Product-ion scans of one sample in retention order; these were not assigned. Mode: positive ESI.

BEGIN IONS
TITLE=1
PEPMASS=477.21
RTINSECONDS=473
109.065 11
121.101 11
123.080 13
135.080 11
157.101 12
159.081 11
159.117 14
171.117 11
227.107 12
445.145 16
445.190 16
447.347 18
459.198 14
477.215 100
END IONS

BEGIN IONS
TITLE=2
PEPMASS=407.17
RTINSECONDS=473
119.086 9
213.127 9
227.107 10
255.139 10
269.117 11
269.152 9
297.111 9
301.143 13
329.138 10
329.174 12
357.170 10
375.140 15
389.199 10
407.168 100
END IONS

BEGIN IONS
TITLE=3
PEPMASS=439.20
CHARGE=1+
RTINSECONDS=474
119.086 71
121.101 64
213.127 64
227.107 66
241.123 76
269.117 80
273.112 64
283.133 80
287.127 63
301.143 86
311.127 73
329.138 100
361.165 93
407.169 64
END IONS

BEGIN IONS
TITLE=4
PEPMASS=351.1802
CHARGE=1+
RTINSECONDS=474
213.127 53
231.102 67
231.138 55
245.117 53
255.138 61
259.131 57
273.148 98
287.164 72
291.123 54
305.174 55
319.117 54
319.154 57
333.169 85
351.180 100
END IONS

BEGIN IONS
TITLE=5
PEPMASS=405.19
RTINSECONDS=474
171.117 13
253.123 18
267.138 16
281.153 16
285.148 14
295.132 14
327.159 25
345.170 18
355.155 16
359.186 15
373.126 13
373.166 18
387.179 26
405.191 100
END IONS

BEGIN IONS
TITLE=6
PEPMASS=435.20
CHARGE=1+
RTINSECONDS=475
171.117 80
241.123 81
269.152 83
283.132 69
297.148 80
311.164 85
325.143 75
329.175 71
339.159 82
343.155 78
357.170 100
399.179 68
403.183 88
417.190 93
END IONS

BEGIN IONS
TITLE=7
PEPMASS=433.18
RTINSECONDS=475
119.086 54
163.075 48
173.096 51
267.138 54
281.153 60
295.132 67
313.143 57
323.165 52
355.153 51
355.191 52
383.148 62
401.158 100
415.174 58
415.213 63
END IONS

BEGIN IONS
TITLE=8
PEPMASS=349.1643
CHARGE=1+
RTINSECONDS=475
211.113 25
225.128 24
229.122 32
243.138 48
257.117 25
271.133 43
271.169 26
285.149 28
289.143 37
303.159 32
317.139 31
331.154 35
331.191 37
349.164 100
END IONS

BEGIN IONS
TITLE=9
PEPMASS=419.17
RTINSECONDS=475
119.085 6
173.095 6
281.152 8
295.167 6
309.146 6
313.141 6
327.157 6
341.136 8
341.174 7
355.189 8
387.139 10
401.154 7
401.199 9
419.165 100
END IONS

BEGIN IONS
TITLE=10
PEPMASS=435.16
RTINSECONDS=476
107.086 57
157.101 58
237.128 63
269.153 62
283.133 66
297.147 74
311.164 62
325.143 54
329.175 59
339.159 72
357.172 100
371.185 58
403.179 75
417.188 92
END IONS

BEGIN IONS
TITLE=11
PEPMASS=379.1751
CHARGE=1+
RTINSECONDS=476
171.117 27
213.128 27
241.123 30
255.138 26
259.132 31
269.117 33
283.133 26
287.127 28
301.143 54
319.154 31
329.139 24
347.149 40
361.163 29
379.174 100
END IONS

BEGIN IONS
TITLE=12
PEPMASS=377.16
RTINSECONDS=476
211.112 12
257.117 12
271.133 13
271.168 12
299.127 13
299.164 17
313.179 11
317.175 11
327.159 11
331.190 12
345.137 12
345.167 13
359.186 18
377.158 100
END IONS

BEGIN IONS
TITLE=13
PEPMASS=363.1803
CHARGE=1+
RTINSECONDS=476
157.101 29
171.117 34
225.128 28
239.143 30
243.138 45
257.153 52
285.148 54
299.164 43
303.159 44
313.143 33
317.175 35
331.154 40
345.170 71
363.181 100
END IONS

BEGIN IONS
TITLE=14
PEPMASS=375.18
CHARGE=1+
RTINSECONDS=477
183.117 12
209.133 14
255.139 15
269.154 20
283.132 13
283.169 17
297.148 19
311.163 16
315.158 19
325.143 12
329.174 18
343.154 16
357.169 26
375.179 100
END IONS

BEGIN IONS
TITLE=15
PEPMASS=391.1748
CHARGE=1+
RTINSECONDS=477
149.023 100
211.112 9
229.123 10
253.123 12
267.138 11
271.133 10
285.148 14
313.142 17
331.154 11
345.169 10
359.146 12
373.162 9
373.203 10
391.174 77
END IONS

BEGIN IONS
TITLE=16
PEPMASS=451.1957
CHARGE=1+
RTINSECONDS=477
107.086 63
109.065 60
119.086 63
225.128 68
253.123 69
285.148 61
295.132 92
313.143 100
341.138 82
341.176 60
373.162 77
419.170 89
433.186 67
447.347 67
END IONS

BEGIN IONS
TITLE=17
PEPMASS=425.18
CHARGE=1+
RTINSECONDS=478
185.096 16
227.107 17
241.122 21
245.117 19
255.102 20
269.116 20
273.112 17
287.127 24
301.143 17
315.122 24
329.175 18
347.150 22
393.152 32
425.184 100
END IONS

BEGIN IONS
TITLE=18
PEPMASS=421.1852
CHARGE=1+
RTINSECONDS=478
227.107 10
241.123 12
255.139 10
283.133 13
297.148 13
311.164 9
315.158 11
325.143 9
343.155 14
361.164 10
371.146 10
389.159 17
403.168 12
421.184 100
END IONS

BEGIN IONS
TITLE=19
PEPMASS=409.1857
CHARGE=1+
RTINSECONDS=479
119.086 66
211.113 70
229.122 87
243.137 71
253.123 64
257.117 82
271.133 97
285.148 80
299.128 90
313.143 86
317.139 83
331.154 100
377.160 87
391.174 71
END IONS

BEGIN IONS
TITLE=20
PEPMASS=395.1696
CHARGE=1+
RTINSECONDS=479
187.112 21
215.107 22
229.122 22
257.117 25
271.133 19
275.128 19
285.112 21
285.148 20
303.122 24
317.138 30
317.175 22
363.143 24
377.155 19
395.170 100
END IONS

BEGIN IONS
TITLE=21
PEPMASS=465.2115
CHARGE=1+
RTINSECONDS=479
119.086 36
133.101 26
173.096 24
267.137 25
309.149 26
313.144 27
327.160 33
341.176 24
355.154 30
433.145 31
433.189 29
447.202 25
447.348 28
465.217 100
END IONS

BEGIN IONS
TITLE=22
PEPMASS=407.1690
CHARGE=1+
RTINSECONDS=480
157.102 8
227.107 9
241.122 14
255.138 9
269.118 10
269.152 9
287.127 8
311.163 9
329.137 10
329.175 11
357.172 8
375.138 13
389.200 10
407.167 100
END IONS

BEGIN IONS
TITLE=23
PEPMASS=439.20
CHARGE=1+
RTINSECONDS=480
171.117 37
213.128 32
227.107 31
241.123 33
245.117 31
269.117 35
283.132 33
287.128 32
301.144 43
329.137 31
347.147 38
361.165 35
407.175 39
439.200 100
END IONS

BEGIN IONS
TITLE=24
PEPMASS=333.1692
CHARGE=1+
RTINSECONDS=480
157.102 19
171.117 27
185.132 25
199.112 20
213.127 27
227.143 28
241.123 23
245.154 20
255.138 24
273.148 24
287.164 29
301.143 20
315.159 31
333.169 100
END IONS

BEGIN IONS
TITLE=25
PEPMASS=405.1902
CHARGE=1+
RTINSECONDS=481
183.117 14
239.143 15
253.123 13
267.138 14
281.152 14
285.148 17
309.149 15
327.159 24
341.175 17
345.170 15
355.154 17
373.167 19
387.178 22
405.190 100
END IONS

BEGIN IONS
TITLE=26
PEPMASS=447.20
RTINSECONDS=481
109.065 64
145.102 53
267.137 51
281.154 50
309.148 66
327.158 54
337.142 52
341.176 54
351.161 51
369.207 51
383.184 56
403.173 61
415.131 51
415.181 100
END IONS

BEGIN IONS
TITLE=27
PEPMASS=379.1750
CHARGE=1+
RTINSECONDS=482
171.117 22
199.112 22
241.122 33
245.118 20
259.132 24
273.149 22
283.132 21
287.128 27
301.143 34
319.154 20
329.139 23
347.149 29
361.164 21
379.174 100
END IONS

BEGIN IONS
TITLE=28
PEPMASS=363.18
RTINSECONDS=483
171.117 27
197.132 24
211.112 24
243.138 26
257.153 38
271.137 24
271.167 29
285.148 37
299.164 37
303.159 30
317.175 44
331.154 34
345.170 56
363.180 100
END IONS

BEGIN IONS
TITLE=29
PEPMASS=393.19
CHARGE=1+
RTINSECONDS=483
107.085 30
227.108 31
241.122 40
255.139 46
269.154 37
283.133 32
297.148 45
301.142 34
315.158 57
333.170 41
343.154 40
361.165 47
375.180 32
393.191 100
END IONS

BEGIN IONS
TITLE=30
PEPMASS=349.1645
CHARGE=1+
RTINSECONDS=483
171.117 19
187.112 20
229.122 23
243.138 32
257.117 19
257.153 21
271.133 33
285.184 23
289.143 30
303.158 24
317.138 27
331.153 28
331.191 31
349.163 100
END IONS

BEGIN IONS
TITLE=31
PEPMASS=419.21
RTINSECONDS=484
119.085 47
223.147 45
239.105 44
239.142 43
281.114 52
295.166 63
323.162 64
341.135 45
341.173 76
355.188 46
359.147 49
387.139 100
387.178 58
401.198 78
END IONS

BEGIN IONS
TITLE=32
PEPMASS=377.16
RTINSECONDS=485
81.070 10
257.117 12
271.169 12
285.112 11
299.163 16
313.180 14
317.139 10
317.175 13
331.190 13
341.174 11
345.135 12
345.168 12
359.186 20
377.157 100
END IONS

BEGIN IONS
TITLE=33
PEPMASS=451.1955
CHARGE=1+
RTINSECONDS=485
121.101 55
161.096 52
173.096 53
177.091 52
229.123 52
267.137 56
271.132 54
295.132 71
313.143 52
327.161 72
341.138 54
391.176 58
419.170 100
447.348 66
END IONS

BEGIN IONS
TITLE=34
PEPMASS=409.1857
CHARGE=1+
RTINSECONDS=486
215.107 61
229.122 75
253.123 62
257.117 69
271.133 80
285.148 71
289.143 75
299.128 95
313.143 74
317.138 86
331.154 100
359.149 62
377.159 91
391.173 62
END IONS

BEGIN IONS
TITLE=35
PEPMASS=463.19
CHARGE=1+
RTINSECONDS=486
105.070 52
119.086 71
135.080 62
145.102 52
159.117 54
173.096 62
215.107 69
237.128 58
255.138 60
371.149 52
385.163 55
385.204 53
431.170 100
447.346 53
END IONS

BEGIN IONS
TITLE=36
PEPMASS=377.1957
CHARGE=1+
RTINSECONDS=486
211.113 53
243.138 52
257.116 59
271.132 59
281.154 62
299.164 80
313.180 69
317.138 75
317.175 58
327.159 54
331.154 53
345.170 61
359.186 84
377.197 100
END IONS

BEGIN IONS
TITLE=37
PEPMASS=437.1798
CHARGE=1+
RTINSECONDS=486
133.101 8
211.112 9
215.107 9
271.132 9
299.164 11
327.159 10
341.176 9
345.134 8
359.150 10
359.187 11
377.158 8
387.183 9
405.148 16
437.179 100
END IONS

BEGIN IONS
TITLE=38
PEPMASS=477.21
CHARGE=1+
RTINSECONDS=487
109.101 9
119.086 12
133.101 10
135.081 9
145.102 11
211.112 11
279.137 12
297.149 9
339.159 10
353.175 9
399.179 9
445.186 15
447.348 13
477.215 100
END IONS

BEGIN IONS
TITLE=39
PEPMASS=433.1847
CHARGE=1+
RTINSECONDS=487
133.102 6
157.102 6
253.124 6
267.139 6
281.155 6
295.134 10
317.138 6
337.181 5
355.155 7
373.167 6
401.158 11
415.175 7
415.216 7
433.186 100
END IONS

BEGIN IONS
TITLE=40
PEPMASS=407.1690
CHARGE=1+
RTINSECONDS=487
227.108 9
241.122 9
255.139 9
269.117 12
269.150 9
297.147 10
301.143 11
329.137 10
329.173 11
357.169 9
375.140 11
375.184 9
389.199 10
407.167 100
END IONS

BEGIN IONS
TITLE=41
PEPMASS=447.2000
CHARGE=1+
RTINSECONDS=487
93.070 58
95.086 58
109.065 57
119.086 63
147.081 58
211.112 61
263.142 55
281.153 60
309.148 63
341.176 61
369.169 64
415.174 100
429.183 84
429.232 74
END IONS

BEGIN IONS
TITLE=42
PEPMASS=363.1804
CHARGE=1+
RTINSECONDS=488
215.107 29
229.123 25
239.143 25
243.138 36
257.154 31
285.148 44
299.164 28
303.159 31
313.143 27
317.175 40
327.158 24
331.154 27
345.170 44
363.180 100
END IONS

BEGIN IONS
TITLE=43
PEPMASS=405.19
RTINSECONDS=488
173.097 14
215.107 12
225.128 16
253.122 13
267.138 21
281.153 15
299.164 21
313.143 17
327.159 23
345.170 17
359.185 15
373.165 19
387.178 16
405.191 100
END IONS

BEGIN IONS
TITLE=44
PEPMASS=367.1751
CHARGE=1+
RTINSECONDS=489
157.102 48
173.097 51
187.112 63
215.107 52
229.122 79
243.138 51
257.117 63
261.148 53
271.133 49
275.127 51
289.143 88
307.153 52
317.138 55
367.179 100
END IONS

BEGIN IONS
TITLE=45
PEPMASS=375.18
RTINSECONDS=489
209.133 14
237.127 14
241.122 14
255.139 21
269.153 18
283.133 13
283.165 14
297.148 24
311.163 16
315.158 25
329.175 14
343.155 16
357.169 22
375.179 100
END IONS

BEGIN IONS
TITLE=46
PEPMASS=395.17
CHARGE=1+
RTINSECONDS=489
157.102 22
215.107 21
229.122 27
243.100 20
257.118 28
257.153 24
275.128 25
285.112 25
299.164 23
303.122 26
317.138 29
317.175 22
363.144 31
395.170 100
END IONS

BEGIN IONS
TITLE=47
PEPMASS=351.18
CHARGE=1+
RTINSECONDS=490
157.101 30
171.117 38
203.107 32
231.101 32
245.117 31
245.154 35
255.137 31
273.148 52
287.164 29
301.143 31
305.175 32
319.155 34
333.169 61
351.180 100
END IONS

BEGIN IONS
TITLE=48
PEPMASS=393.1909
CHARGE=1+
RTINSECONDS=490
241.122 45
255.138 53
269.118 40
273.148 41
283.132 47
287.128 42
287.164 40
301.142 47
315.159 70
333.170 45
343.154 47
361.165 60
375.180 47
393.191 100
END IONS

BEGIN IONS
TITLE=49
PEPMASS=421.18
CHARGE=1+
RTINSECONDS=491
213.128 55
223.112 55
227.107 59
255.138 60
283.132 70
283.169 55
297.147 54
311.127 82
329.138 82
329.174 55
343.154 83
361.166 58
371.147 57
389.157 100
END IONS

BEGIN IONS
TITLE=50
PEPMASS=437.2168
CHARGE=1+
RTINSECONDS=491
119.085 55
257.117 56
281.151 56
285.111 56
285.147 56
299.125 57
313.141 65
327.121 58
327.157 57
341.174 62
345.131 56
345.169 67
359.184 73
405.149 100
END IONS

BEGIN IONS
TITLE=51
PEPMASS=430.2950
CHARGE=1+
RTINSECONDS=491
81.070 9
93.070 14
95.049 16
96.081 83
107.086 12
109.065 20
109.101 8
112.076 72
119.086 10
121.101 11
126.091 9
145.101 11
381.154 8
430.296 100
END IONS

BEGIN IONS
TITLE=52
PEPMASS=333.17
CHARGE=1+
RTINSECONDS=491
145.101 21
157.102 24
171.117 31
213.127 24
227.107 21
227.143 37
241.123 28
255.138 31
269.154 27
273.149 50
287.164 31
301.143 23
315.159 43
333.169 100
END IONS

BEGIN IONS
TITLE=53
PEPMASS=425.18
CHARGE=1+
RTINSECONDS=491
203.106 67
227.107 96
231.101 78
241.123 86
245.117 75
255.102 79
269.117 76
269.154 79
287.127 89
301.107 68
315.122 92
315.159 70
333.132 100
393.151 89
END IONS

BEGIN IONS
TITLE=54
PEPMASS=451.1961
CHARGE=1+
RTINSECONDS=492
107.086 55
159.117 49
215.107 55
253.123 48
271.132 51
285.148 60
295.134 50
299.127 50
313.143 62
327.160 63
341.138 49
341.176 51
415.175 51
419.167 100
END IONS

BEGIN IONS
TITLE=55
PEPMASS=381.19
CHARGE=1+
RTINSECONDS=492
119.086 66
145.101 65
161.096 65
171.117 68
173.096 73
229.123 84
243.102 66
243.138 79
261.111 66
271.132 78
285.148 85
303.158 100
331.154 80
349.165 67
END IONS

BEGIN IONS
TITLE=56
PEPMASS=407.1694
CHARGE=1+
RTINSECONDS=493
227.107 8
255.139 9
269.117 10
269.151 10
297.148 8
301.142 9
311.163 10
315.158 8
329.137 8
329.174 11
357.169 11
375.141 10
389.200 13
407.167 100
END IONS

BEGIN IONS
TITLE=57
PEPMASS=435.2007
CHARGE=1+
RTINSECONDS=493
107.086 13
119.086 14
123.081 13
209.132 14
227.107 13
241.122 13
297.149 20
325.143 14
343.153 14
357.170 17
385.163 17
403.179 20
417.191 16
435.205 100
END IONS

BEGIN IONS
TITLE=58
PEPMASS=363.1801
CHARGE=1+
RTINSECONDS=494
197.133 24
225.127 25
239.143 25
243.138 29
257.154 41
267.138 23
285.148 45
299.164 27
303.159 33
313.143 28
317.175 39
331.155 32
345.170 44
363.180 100
END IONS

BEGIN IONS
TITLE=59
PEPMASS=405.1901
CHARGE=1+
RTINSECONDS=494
107.086 12
225.128 11
253.123 13
267.138 20
285.148 11
295.133 11
309.148 12
313.143 15
327.158 16
345.170 18
355.154 14
373.165 19
387.178 21
405.190 100
END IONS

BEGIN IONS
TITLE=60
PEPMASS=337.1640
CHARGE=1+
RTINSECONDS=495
157.101 43
171.117 55
199.112 42
203.107 55
217.086 43
217.122 54
231.138 56
245.117 64
259.133 93
277.144 53
287.127 46
305.138 71
319.153 68
337.166 100
END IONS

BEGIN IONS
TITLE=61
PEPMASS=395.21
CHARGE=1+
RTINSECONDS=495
173.096 68
215.106 83
229.122 80
243.102 68
257.117 69
285.112 86
285.147 71
299.164 72
303.123 89
303.160 64
317.138 95
317.175 100
345.171 71
363.143 89
END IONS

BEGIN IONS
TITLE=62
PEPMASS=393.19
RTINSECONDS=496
171.117 31
199.112 31
241.123 31
255.138 43
269.154 34
283.133 33
297.148 32
301.144 36
315.159 47
333.170 34
343.155 33
361.165 41
375.180 33
393.192 100
END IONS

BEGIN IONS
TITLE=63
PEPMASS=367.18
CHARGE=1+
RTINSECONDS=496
166.060 39
187.112 28
201.091 21
201.127 20
215.107 28
229.123 33
243.138 21
247.132 26
275.128 27
289.143 44
307.154 21
317.138 24
335.147 23
367.177 100
END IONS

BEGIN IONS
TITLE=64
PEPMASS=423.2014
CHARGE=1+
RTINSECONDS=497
225.127 67
229.123 60
253.123 73
257.117 62
267.138 73
271.133 79
285.148 96
299.163 63
313.143 100
327.159 84
331.154 97
345.170 98
373.165 79
391.178 84
END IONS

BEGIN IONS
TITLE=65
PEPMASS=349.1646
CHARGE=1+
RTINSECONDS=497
171.117 23
173.096 20
185.133 21
211.112 25
229.123 35
243.138 31
257.118 27
257.153 22
271.133 34
289.143 37
317.139 31
331.153 34
331.190 30
349.164 100
END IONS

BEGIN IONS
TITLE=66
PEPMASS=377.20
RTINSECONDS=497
229.122 43
257.116 45
271.135 46
271.168 53
281.154 52
285.148 45
299.127 60
299.164 79
317.169 44
331.191 43
341.175 46
345.165 45
359.186 90
377.196 100
END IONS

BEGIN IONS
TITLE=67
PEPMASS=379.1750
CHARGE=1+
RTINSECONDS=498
171.117 21
199.111 19
227.107 20
241.123 23
255.139 19
259.132 25
269.117 22
273.149 21
283.132 19
287.128 26
301.143 30
319.154 26
347.149 22
379.174 100
END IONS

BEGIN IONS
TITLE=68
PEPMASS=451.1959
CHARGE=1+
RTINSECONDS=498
149.096 71
163.076 73
171.117 81
211.112 72
227.106 83
239.107 75
257.117 82
281.117 82
299.128 71
313.143 80
341.138 100
359.149 80
373.163 88
419.169 93
END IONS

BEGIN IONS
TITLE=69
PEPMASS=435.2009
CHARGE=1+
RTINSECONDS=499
105.070 8
213.127 8
279.137 11
283.168 9
297.148 13
311.127 8
325.143 14
329.175 9
339.159 14
343.155 11
357.171 14
403.178 16
417.189 15
435.202 100
END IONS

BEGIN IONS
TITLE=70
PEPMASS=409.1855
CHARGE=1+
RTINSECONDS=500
173.097 51
215.107 57
229.123 55
239.107 51
243.101 50
243.137 72
257.117 60
271.133 100
299.127 78
313.142 55
317.138 56
331.154 89
359.148 57
377.159 95
END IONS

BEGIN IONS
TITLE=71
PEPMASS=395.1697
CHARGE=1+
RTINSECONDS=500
173.095 15
201.090 15
211.113 16
215.107 20
229.122 16
257.119 20
257.153 18
285.148 18
299.164 17
303.122 18
317.139 17
317.175 22
363.139 17
395.169 100
END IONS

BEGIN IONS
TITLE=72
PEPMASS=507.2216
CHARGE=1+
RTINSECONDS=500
83.049 6
109.065 5
121.101 5
123.081 11
145.101 6
173.097 6
177.091 5
189.091 6
239.108 6
255.138 5
267.140 5
295.132 5
475.194 12
507.222 100
END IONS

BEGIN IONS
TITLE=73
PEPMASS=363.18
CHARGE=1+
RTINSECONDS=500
173.096 25
183.117 28
197.133 30
225.127 27
229.122 25
243.138 36
257.154 34
271.132 26
285.148 61
299.164 29
303.159 28
331.153 28
345.170 43
363.180 100
END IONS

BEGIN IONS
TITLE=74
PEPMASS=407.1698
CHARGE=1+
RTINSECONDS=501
227.107 10
241.123 12
269.116 11
269.153 11
283.169 12
297.148 11
315.158 10
329.138 10
329.175 16
357.170 11
375.138 13
375.187 10
389.199 10
407.168 100
END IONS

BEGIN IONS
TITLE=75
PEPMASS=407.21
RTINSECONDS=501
241.122 69
255.101 59
269.118 81
283.169 68
297.148 64
301.142 55
311.163 73
329.137 60
329.174 100
371.185 60
375.139 72
375.186 64
389.199 63
407.206 87
END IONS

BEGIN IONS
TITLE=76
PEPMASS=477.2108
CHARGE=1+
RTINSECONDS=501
95.049 9
107.086 8
119.086 8
147.080 7
157.101 7
191.106 8
251.144 7
311.163 7
367.154 9
381.168 5
399.180 8
447.347 10
459.201 10
477.213 100
END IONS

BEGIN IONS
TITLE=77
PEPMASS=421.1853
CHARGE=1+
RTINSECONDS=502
107.086 8
241.123 9
255.138 11
283.132 14
297.149 9
301.143 8
311.127 13
343.154 11
361.165 8
371.149 9
385.203 9
389.159 14
403.213 9
421.188 100
END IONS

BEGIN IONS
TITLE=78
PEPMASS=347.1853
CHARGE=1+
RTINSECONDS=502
199.111 19
227.107 22
227.143 18
241.123 21
241.159 19
255.138 21
269.119 19
269.153 29
283.169 29
287.163 28
301.179 37
311.164 22
329.175 41
347.186 100
END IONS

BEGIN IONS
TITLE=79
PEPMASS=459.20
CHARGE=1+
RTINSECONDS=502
107.086 44
121.101 48
133.101 42
145.101 48
159.117 79
161.096 44
173.096 46
187.111 45
211.113 49
229.123 45
253.123 43
364.184 42
427.175 100
447.348 42
END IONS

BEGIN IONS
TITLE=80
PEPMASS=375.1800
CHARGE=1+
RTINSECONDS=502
171.117 12
173.096 11
209.133 11
237.128 12
269.153 15
283.133 12
283.169 14
297.148 23
311.164 12
315.159 21
329.174 15
343.156 16
357.170 27
375.179 100
END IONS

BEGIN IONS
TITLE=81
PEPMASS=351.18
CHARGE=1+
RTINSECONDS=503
171.117 46
185.132 43
213.128 57
217.122 46
231.139 52
245.154 62
255.138 44
259.131 44
273.148 81
287.164 42
287.200 50
319.154 61
333.169 59
351.180 100
END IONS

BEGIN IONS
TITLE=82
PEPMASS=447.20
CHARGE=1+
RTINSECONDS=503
105.070 68
107.086 100
119.086 82
121.101 66
171.117 81
183.117 66
213.092 64
213.127 66
309.148 75
327.158 81
341.175 66
369.169 84
387.182 80
415.174 99
END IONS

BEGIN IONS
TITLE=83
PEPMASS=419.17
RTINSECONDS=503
95.086 7
135.081 7
159.117 6
253.123 6
260.236 11
267.138 6
281.153 8
323.164 6
327.158 7
341.176 9
355.190 6
387.138 8
401.194 7
419.168 100
END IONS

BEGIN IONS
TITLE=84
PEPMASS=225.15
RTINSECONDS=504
83.086 13
100.112 100
143.118 18
225.149 76
END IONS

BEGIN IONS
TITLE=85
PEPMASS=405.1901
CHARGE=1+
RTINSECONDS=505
81.070 10
225.128 12
239.143 11
253.123 11
267.138 12
281.154 12
285.148 14
313.142 11
327.159 12
345.171 12
355.154 13
373.167 15
387.176 12
405.190 100
END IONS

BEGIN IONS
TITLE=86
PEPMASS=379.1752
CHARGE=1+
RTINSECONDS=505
203.106 17
227.107 19
241.124 19
259.133 25
269.117 17
273.149 19
287.128 20
301.143 26
301.179 17
319.153 21
329.137 18
347.149 27
361.164 19
379.173 100
END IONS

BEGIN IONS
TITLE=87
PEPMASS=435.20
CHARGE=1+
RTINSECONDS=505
119.086 12
157.101 14
225.128 12
237.127 11
241.123 11
255.138 15
297.148 16
325.144 15
343.155 16
357.169 19
385.164 15
403.176 16
417.189 18
435.203 100
END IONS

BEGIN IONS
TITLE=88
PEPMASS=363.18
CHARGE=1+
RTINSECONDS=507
171.117 24
225.127 25
229.123 25
239.144 28
243.138 26
257.153 40
271.133 26
285.148 47
299.164 23
303.158 39
317.175 26
331.154 34
345.170 40
363.180 100
END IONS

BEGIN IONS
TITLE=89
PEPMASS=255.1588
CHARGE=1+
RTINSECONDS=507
95.086 5
109.101 15
111.081 4
125.096 4
135.081 6
137.096 6
139.075 14
149.133 11
151.148 10
153.091 4
167.143 7
191.143 4
195.138 100
255.158 7
END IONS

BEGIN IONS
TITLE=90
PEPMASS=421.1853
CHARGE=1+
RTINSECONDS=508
197.134 8
241.123 10
255.140 8
283.134 10
297.150 12
301.145 10
311.129 9
329.140 9
343.156 11
343.193 8
361.167 12
371.147 11
389.156 13
421.187 100
END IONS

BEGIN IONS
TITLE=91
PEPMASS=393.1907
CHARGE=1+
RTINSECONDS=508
171.117 25
185.133 21
241.122 29
255.138 25
269.154 21
283.133 31
301.143 28
315.158 37
319.154 29
333.170 26
347.185 22
361.165 30
375.180 27
393.191 100
END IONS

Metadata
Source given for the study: environmental samples
MS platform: Q Exactive
Preparation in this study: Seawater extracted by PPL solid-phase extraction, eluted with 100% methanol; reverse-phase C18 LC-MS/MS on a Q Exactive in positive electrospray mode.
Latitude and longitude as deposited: 34.85 N, 121.40 W
Material: seawater dissolved organic matter
Method: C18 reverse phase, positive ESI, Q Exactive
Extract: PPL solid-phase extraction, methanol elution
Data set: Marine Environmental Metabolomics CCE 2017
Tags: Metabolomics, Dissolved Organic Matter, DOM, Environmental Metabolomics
